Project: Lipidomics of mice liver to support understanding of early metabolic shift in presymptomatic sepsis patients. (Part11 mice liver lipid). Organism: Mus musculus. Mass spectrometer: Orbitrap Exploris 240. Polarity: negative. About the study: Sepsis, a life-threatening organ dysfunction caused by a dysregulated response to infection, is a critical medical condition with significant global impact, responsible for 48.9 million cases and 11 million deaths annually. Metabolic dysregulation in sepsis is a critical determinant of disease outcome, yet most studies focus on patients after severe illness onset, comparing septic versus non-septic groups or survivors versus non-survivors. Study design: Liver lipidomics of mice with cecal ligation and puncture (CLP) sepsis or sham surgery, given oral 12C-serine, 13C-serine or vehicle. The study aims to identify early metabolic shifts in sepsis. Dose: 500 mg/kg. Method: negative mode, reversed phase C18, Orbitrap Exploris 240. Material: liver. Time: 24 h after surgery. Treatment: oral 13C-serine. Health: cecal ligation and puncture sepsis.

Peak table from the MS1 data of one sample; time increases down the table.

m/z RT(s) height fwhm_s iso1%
370.044 45 1.4e5 4 -
290.934 45 1.1e5 12 -
359.022 45 1.1e5 3 -
319.988 45 1.1e5 4 -
278.908 45 9.3e4 24 -
394.039 45 9.1e4 3 -
684.826 45 8.7e4 5 -
227.494 45 8.4e4 5 -
320.887 45 7.7e4 5 -
319.890 45 7.1e4 6 -
502.859 46 3.3e5 46 -
434.872 46 3.3e5 81 -
201.071 46 2.3e5 4 -
431.026 46 2.3e5 4 -
638.833 46 1.8e5 28 -
377.948 46 1.7e5 3 -
369.080 46 1.5e5 4 -
368.006 46 1.3e5 5 -
265.148 46 1.2e5 6 -
508.815 46 1.1e5 16 -
361.929 46 1.0e5 4 -
489.105 46 1.0e5 4 -
446.845 46 9.5e4 7 -
616.839 46 9.0e4 20 -
316.887 46 8.4e4 6 -
520.832 46 7.9e4 8 -
644.790 46 7.8e4 10 -
492.898 46 7.0e4 6 -
560.820 46 6.5e4 18 -
638.773 46 6.4e4 18 -
648.790 46 5.9e4 8 -
423.016 47 3.1e5 5 24
396.959 47 3.0e5 5 -
371.958 47 2.6e5 5 -
386.931 47 2.0e5 4 -
297.153 47 1.5e5 6 -
308.907 47 1.0e5 83 -
518.834 47 8.0e4 10 -
576.803 47 7.2e4 40 -
492.832 47 7.2e4 15 -
